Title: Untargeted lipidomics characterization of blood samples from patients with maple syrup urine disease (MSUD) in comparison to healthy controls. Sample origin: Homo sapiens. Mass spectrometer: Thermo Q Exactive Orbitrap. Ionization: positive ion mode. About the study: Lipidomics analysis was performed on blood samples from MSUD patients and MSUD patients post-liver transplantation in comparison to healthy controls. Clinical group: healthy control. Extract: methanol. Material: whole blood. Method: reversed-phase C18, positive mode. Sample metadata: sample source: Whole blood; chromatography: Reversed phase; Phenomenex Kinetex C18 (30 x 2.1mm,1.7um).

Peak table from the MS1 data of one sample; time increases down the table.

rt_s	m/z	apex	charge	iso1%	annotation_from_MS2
15	200.0688	2.0e6	-	-
15	196.8782	1.5e6	-	-
15	152.0224	1.4e6	-	-
15	285.1004	1.3e6	-	-
15	166.0841	1.3e6	-	-
15	260.9284	1.2e6	-	-
15	278.8996	1.2e6	-	-
15	279.1110	1.1e6	-	-
15	150.9772	9.6e5	-	-
15	296.0665	9.4e5	-	-
15	222.9885	8.2e5	-	-
15	192.0400	8.1e5	-	-
15	428.9363	7.7e5	1	21
15	314.9833	6.2e5	-	-
15	180.9042	6.1e5	-	-
15	192.0149	5.3e5	-	-
15	207.9889	5.2e5	-	-
15	358.9050	4.6e5	-	-
15	450.8095	4.3e5	-	-
15	262.9256	4.2e5	-	-
17	292.8760	4.8e6	-	-
17	294.8735	2.6e6	-	-
17	472.8563	1.7e6	-	-
17	268.9987	1.4e6	-	-
17	554.8596	1.3e6	-	-
17	186.9956	1.2e6	-	-
17	456.8822	1.2e6	-	-
17	474.8536	1.0e6	-	-
17	652.8361	1.0e6	-	-
17	310.8474	9.6e5	-	-
17	208.0140	9.3e5	-	-
17	448.9788	8.8e5	-	-
17	330.9573	8.6e5	-	-
17	346.9312	8.3e5	-	-
17	556.8572	8.0e5	-	-
17	374.8791	6.5e5	-	-
17	241.9983	6.2e5	-	-
17	538.8856	6.0e5	-	-
17	510.9387	5.9e5	-	-
17	440.9085	5.7e5	-	-
17	458.8794	5.6e5	-	-
17	636.8622	5.6e5	-	-
17	734.8388	5.4e5	-	-
17	526.9126	5.1e5	-	-
17	256.9828	4.6e5	-	-
17	165.9670	4.3e5	-	-
17	193.9983	4.3e5	-	-
17	638.8608	4.2e5	-	-
18	316.9204	2.8e7	1	7
18	218.9434	2.0e7	1	4
18	300.9464	1.9e7	1	7
18	234.9173	1.7e7	1	4
18	332.8942	1.6e7	1	7
18	398.9235	1.2e7	1	9
18	414.8974	1.1e7	1	8
18	496.9006	9.1e6	1	11
18	284.9725	7.9e6	1	7
18	480.9267	6.8e6	1	10
18	512.8747	6.7e6	1	12
18	382.9496	6.3e6	1	8
18	594.8775	5.6e6	1	14
18	578.9036	5.0e6	1	13
18	202.9694	4.9e6	1	4
18	176.8754	4.2e6	-	-
18	610.8514	4.0e6	1	13
18	464.9528	3.1e6	1	11
18	676.8803	2.8e6	1	14
18	562.9297	2.8e6	1	15
18	692.8541	2.7e6	1	15
18	430.8714	2.3e6	-	-
18	528.8485	2.3e6	1	11
18	160.9015	2.1e6	-	-
18	660.9064	2.1e6	1	15
18	774.8568	1.6e6	1	14
18	366.9758	1.6e6	1	9
18	308.8499	1.5e6	-	-
18	570.8332	1.5e6	-	-
18	212.8520	1.5e6	-	-
18	708.8277	1.4e6	-	-
18	758.8831	1.4e6	1	20
18	626.8251	1.3e6	1	12
18	790.8307	1.3e6	1	18
18	488.8302	1.2e6	-	-
18	274.9097	1.2e6	-	-
18	546.9559	1.1e6	-	-
18	340.8816	1.1e6	-	-
18	572.8309	9.7e5	-	-
18	586.8071	9.6e5	-	-
18	644.9326	9.4e5	-	-
18	178.8735	9.1e5	-	-
18	872.8338	8.2e5	1	19
18	490.8274	8.1e5	-	-
18	258.9360	8.1e5	-	-
18	856.8600	7.9e5	-	-
18	668.8097	7.5e5	-	-
18	588.8051	7.5e5	-	-
18	356.8554	7.2e5	-	-
18	710.8263	7.1e5	-	-
18	324.9076	7.0e5	-	-
18	742.9095	6.9e5	-	-
18	806.8043	6.7e5	-	-
18	888.8075	6.3e5	-	-
18	670.8088	5.9e5	-	-
18	438.8586	5.7e5	-	-
18	390.8529	5.6e5	3	95
18	654.8350	5.5e5	-	-
18	750.8127	5.3e5	-	-
18	840.8861	5.1e5	-	-
18	536.8357	4.9e5	-	-
18	422.8845	4.9e5	-	-
18	454.8326	4.8e5	-	-
18	504.8040	4.8e5	-	-
18	520.8618	4.6e5	-	-
18	634.8123	4.5e5	-	-
18	684.7837	4.5e5	-	-
18	766.7863	4.5e5	-	-
18	752.8116	4.5e5	-	-
18	618.8384	4.4e5	-	-
18	954.8375	4.4e5	-	-
18	320.9162	4.3e5	-	-
18	290.8837	4.2e5	-	-
18	336.8901	4.1e5	-	-
19	136.9401	2.7e7	1	2
19	407.1832	1.0e6	-	-
19	432.8693	8.6e5	-	-
20	439.2094	9.4e5	-	-
20	590.2861	4.4e5	-	-
22	437.1938	6.6e5	1	22
22	389.1492	4.7e5	1	22
23	351.1933	8.1e5	1	19
24	409.2717	5.0e5	1	26
25	421.1987	4.0e6	1	22
27	286.1438	8.4e5	1	19	Piperine, C17H19NO3 [M+H]+
27	324.0998	5.6e5	1	18
32	453.1675	1.5e7	1	26
32	473.2650	9.8e5	1	31
32	432.2384	8.6e5	1	27
33	449.2305	5.9e5	1	26
36	387.1932	6.7e5	1	20
36	425.1489	4.2e5	1	19
37	415.2117	5.5e6	1	27
37	405.2041	9.1e5	1	21
46	297.2427	4.7e5	1	18	C18H33O3+
49	676.2347	8.1e5	1	46
50	616.1773	2.9e6	1	41
53	372.3108	8.9e5	1	24
59	380.2564	1.9e6	1	21
59	468.3091	1.4e6	1	24	LPC 14:0, C22H46NO7P [M+H]+
62	398.3269	5.4e5	1	25
62	344.2799	4.1e5	1	22
65	498.2832	9.8e5	1	25
66	436.2828	7.7e5	1	23
67	494.3247	1.2e6	1	25
67	382.2720	1.1e6	1	18
67	640.3462	5.1e5	1	33	C29H55NO12P+
70	424.3423	6.0e6	1	28	C25H46NO4+
72	482.3244	1.7e6	1	26
72	393.2401	7.6e5	1	21	C19H38O6P+
72	568.3403	5.6e5	1	36
74	544.3399	5.2e6	1	32
74	524.2986	1.6e6	1	28
74	139.1231	5.1e5	-	-	C8H15N2+
74	130.1593	4.3e5	-	-
75	520.3399	2.0e7	1	29
75	558.2957	1.4e6	1	29
75	542.3219	9.9e5	1	29
76	502.2929	8.0e6	1	28
78	478.2930	3.1e6	1	25
79	666.4337	7.4e5	-	-
80	400.3420	2.1e7	1	25	C23H46NO4+
81	528.3077	8.6e5	1	29
83	546.3552	1.6e6	1	33
83	1095.6279	8.3e5	1	60
83	548.3171	6.7e5	2	65
83	452.2772	5.1e5	1	26
85	496.3393	2.1e8	1	27
85	426.3573	3.3e7	1	28	C25H48NO4+
85	518.3215	7.6e6	1	26
85	991.6711	5.6e6	-	-	C48H101N2O14P2+
85	534.2953	4.9e6	1	28
85	554.3924	3.3e6	1	30
85	580.3605	6.2e5	1	32
87	526.3136	5.5e7	1	27
87	594.3760	2.2e6	1	31	C29H57NO9P+
87	601.3342	1.7e6	1	30
87	341.3047	1.4e6	1	23
87	548.2958	1.1e6	1	28
87	583.3236	9.2e5	-	-
87	1021.6451	8.7e5	-	-
87	508.3031	7.7e5	-	-
87	1111.5085	6.9e5	1	69
87	564.2698	4.5e5	-	-
87	504.3082	4.2e5	1	29	LPE 20:3, C25H46NO7P [M+H]+
88	454.2924	3.7e7	1	24	LPE 16:0, C21H44NO7P [M+H]+
88	624.3502	3.2e6	1	28
88	414.3576	1.1e6	-	-	CAR 17:0, C24H47NO4 [M+H]+
88	610.3344	9.9e5	-	-
88	476.2745	6.6e5	1	18
88	313.2734	5.7e5	-	-	C19H37O3+
88	469.3887	5.2e5	1	25
88	436.2822	4.6e5	-	-
89	522.3553	2.0e7	1	29	C26H53NO7P+
89	580.4081	6.6e5	1	30
90	544.3372	1.1e6	1	30	LPC 18:1, C26H52NO7P [M+Na]+
90	464.3136	9.6e5	1	25
90	560.3114	8.6e5	-	-
90	552.3293	6.6e5	1	28
92	572.3709	5.0e5	1	30	LPC 22:4, C30H54NO7P [M+H]+
92	452.3734	4.8e5	-	-
93	480.3087	2.0e7	1	26
93	480.3437	3.8e6	1	28
93	421.2713	6.8e5	1	24
93	502.2905	4.9e5	1	23
94	482.3605	7.6e6	1	26	C24H53NO6P+
94	530.3243	3.1e6	1	31	LPE 22:4, C27H48NO7P [M+H]+
94	652.3819	1.5e6	1	33
94	636.4234	8.0e5	-	-
94	388.2881	7.1e5	1	24
94	504.3424	6.7e5	-	-
96	510.3558	3.2e6	1	27
96	548.3713	6.4e5	1	29
97	438.2982	2.0e7	1	24
97	440.3146	3.0e6	-	-
97	650.4394	2.4e6	1	37
98	508.3768	3.3e6	-	-
98	468.3090	5.9e5	1	24	LPE 17:0, C22H46NO7P [M+H]+
98	680.4137	5.9e5	1	39
100	330.3367	3.3e6	1	21	C20H44NO2+
101	428.3735	1.8e7	1	27
101	464.3138	4.6e6	1	26
101	466.3304	9.0e5	1	27
102	589.3274	6.3e5	-	-
105	524.3710	1.1e8	1	29
105	546.3529	1.4e7	1	29
105	562.3270	4.8e6	1	29
105	582.4240	3.0e6	1	32
105	454.3890	1.1e6	-	-	C27H52NO4+
105	566.3819	5.9e5	-	-
105	564.3662	5.4e5	1	25
105	1139.5407	5.2e5	1	72
105	608.3922	4.5e5	1	36
106	622.4076	1.6e6	-	-	C31H61NO9P [M]+
106	892.5173	7.2e5	1	45
106	452.3135	7.0e5	1	27
106	902.5384	4.9e5	1	47
107	482.3243	1.6e7	1	25
107	550.3869	1.1e6	1	32	LPC 20:1, C28H56NO7P [M+H]+
109	876.5230	3.3e6	1	49
109	580.3609	4.7e5	-	-
109	430.3894	4.2e5	1	27
110	703.5386	5.0e5	1	43
111	654.3319	1.5e7	1	36
111	695.3584	7.1e6	1	39
111	637.3055	4.2e6	1	36
111	724.4100	2.9e6	-	-
111	846.5488	1.8e6	1	52
111	806.5535	1.7e6	1	44	C42H81NO11P+
111	904.5546	1.2e6	1	51
111	664.4549	5.1e5	1	35
112	510.3923	3.6e6	1	28	LPC O-18:0, C26H56NO6P [M+H]+
112	256.2635	7.2e5	-	-	C16H34NO+
114	678.4706	1.2e6	1	38
114	804.5018	1.2e6	1	45
114	874.5073	6.5e5	1	49
115	860.5279	3.6e6	1	50
115	564.3663	8.7e5	1	27
115	687.4597	4.2e5	1	49
116	466.3295	1.6e7	1	26
116	468.3463	2.1e6	-	-
116	858.5124	1.0e6	1	49
116	830.5169	7.6e5	1	54
116	717.5540	6.1e5	1	40
118	832.5686	2.9e6	1	45
118	419.3520	9.6e5	-	-
118	715.5384	8.9e5	1	42
118	886.5439	5.8e5	1	58
118	854.5538	5.0e5	1	51
119	888.5593	8.6e5	-	-
119	828.5382	7.3e5	1	52
120	358.3680	7.2e6	1	24	C22H48NO2+
120	788.5069	2.1e6	1	45
120	592.3976	1.1e6	1	35
120	842.5170	5.9e5	1	52
121	820.5335	2.1e6	1	48
121	552.4025	9.7e5	-	-	LPC 20:0, C28H58NO7P [M+H]+
121	786.5282	6.4e5	1	49
121	594.4134	5.6e5	1	38
123	830.5536	3.4e6	1	48
123	814.5221	1.4e6	1	52
123	363.2529	5.8e5	1	22
123	889.5624	4.0e5	1	83
124	874.5802	1.5e6	1	52
124	608.4286	9.9e5	-	-
124	834.5832	9.2e5	1	48
124	786.4915	5.6e5	1	52
124	620.4286	5.4e5	1	37	PC 24:1, C32H62NO8P [M+H]+
125	790.5588	5.5e7	1	47
125	812.5410	6.1e6	1	48
125	844.5329	3.7e6	1	52
125	848.6118	3.3e6	1	49	C49H86NO8P [M+H]+
125	828.5101	1.5e6	1	41
125	842.5532	5.2e5	1	55
125	870.5493	4.7e5	1	48
125	826.5228	4.6e5	1	48
127	832.5320	1.4e6	1	45
127	284.2947	8.7e5	1	19
127	770.4965	7.3e5	1	41
127	550.4678	4.4e5	1	34
128	748.5122	2.9e6	1	43
128	838.5574	9.5e5	1	45
128	796.5119	5.6e5	1	44
128	846.5897	5.3e5	1	50
128	874.6264	5.2e5	1	49
129	401.3413	3.3e7	1	30
129	788.5431	8.5e6	1	47
129	816.5737	7.1e6	1	49
129	367.3359	3.0e6	1	29
129	385.3465	7.7e5	-	-
129	841.6413	5.3e5	1	37
130	814.5583	4.6e6	1	52
130	774.5274	3.0e6	1	42
130	858.5848	2.1e6	1	52
130	622.4441	2.0e6	1	36	PC 24:0, C32H64NO8P [M+H]+
130	860.5995	1.4e6	1	44
130	804.5742	1.3e6	1	44
130	839.6280	6.3e5	1	66
130	872.5635	6.0e5	1	52
130	743.5697	4.2e5	1	51
132	816.5375	2.9e6	1	50
132	772.5122	1.8e6	1	47
132	856.5695	8.4e5	1	49
132	746.4963	5.4e5	1	45
132	536.3712	4.2e5	1	30
133	844.5692	9.8e5	1	49
133	786.5277	7.4e5	1	43
133	802.5219	6.7e5	1	41
133	336.3260	4.8e5	-	-
134	810.5278	1.4e6	1	49
134	826.5218	1.2e6	1	49
134	399.3259	7.3e5	-	-
135	391.2841	2.4e7	1	27
135	449.3374	2.5e6	1	29
135	429.2403	2.1e6	1	26
135	413.2662	1.9e6	1	26
135	403.3575	1.7e6	-	-
135	418.3679	1.7e6	-	-
135	478.3892	1.6e6	1	30
135	798.5278	1.4e6	1	48
135	209.0809	1.3e6	1	12
135	149.0234	1.2e6	1	9
135	191.0702	1.1e6	1	13	C11H11O3+
135	279.1591	8.9e5	1	17
135	385.3466	6.9e5	-	-
135	383.3309	6.4e5	1	25
135	746.5324	5.4e5	1	43
135	492.4048	5.0e5	1	33
135	464.3733	4.8e5	1	33
135	167.0340	4.1e5	-	-
137	818.5898	1.9e7	1	49	C44H85NO10P+
137	843.6579	3.9e6	1	51
137	800.5425	2.3e6	1	48
137	840.5730	1.3e6	1	50
137	876.6428	8.7e5	1	54
137	783.5739	4.6e5	1	43
138	371.3155	1.6e7	1	24	Di(2-ethylhexyl) adipate, C22H42O4 [M+H]+
138	388.3420	3.2e6	1	22	C22H46NO4+
138	393.2981	1.4e6	1	26
138	409.2713	1.3e6	1	27
138	756.5538	6.6e5	-	-
138	259.1903	6.2e5	1	13
138	458.4203	6.1e5	1	27
138	806.5542	4.5e5	1	53
139	647.5120	2.4e6	-	-	SM 30:1;O2, C35H71N2O6P [M+H]+
139	796.5475	1.9e6	1	52
139	804.5387	9.5e5	1	46
139	776.5426	9.2e5	1	43
139	794.5303	8.1e5	1	46
139	826.5578	4.4e5	1	59
139	831.6011	4.1e5	-	-
141	798.5631	3.1e6	1	48	C44H81NO9P+
141	841.6419	1.7e6	1	50
141	828.5737	7.9e5	1	46
141	782.5324	6.4e5	1	51
141	714.5065	5.9e5	1	34
142	772.5482	1.9e7	1	49
142	673.5278	2.7e6	1	42	C37H73N2O6P [M+H]+
142	842.5896	2.0e6	1	53
142	844.6039	1.1e6	1	44
142	368.4251	7.7e5	1	23
142	740.5219	6.3e5	1	44
142	650.4754	6.3e5	-	-	PC 26:0, C34H68NO8P [M+H]+
142	754.5014	5.4e5	1	41
142	832.5112	4.7e5	-	-
143	338.3416	2.1e7	1	24	C22H44NO+
143	679.3635	5.4e6	1	39
143	638.3370	4.8e6	1	36
143	621.3104	2.8e6	-	-
143	708.4151	2.4e6	-	-
143	756.5173	1.7e6	1	45
143	826.5220	5.4e5	1	56
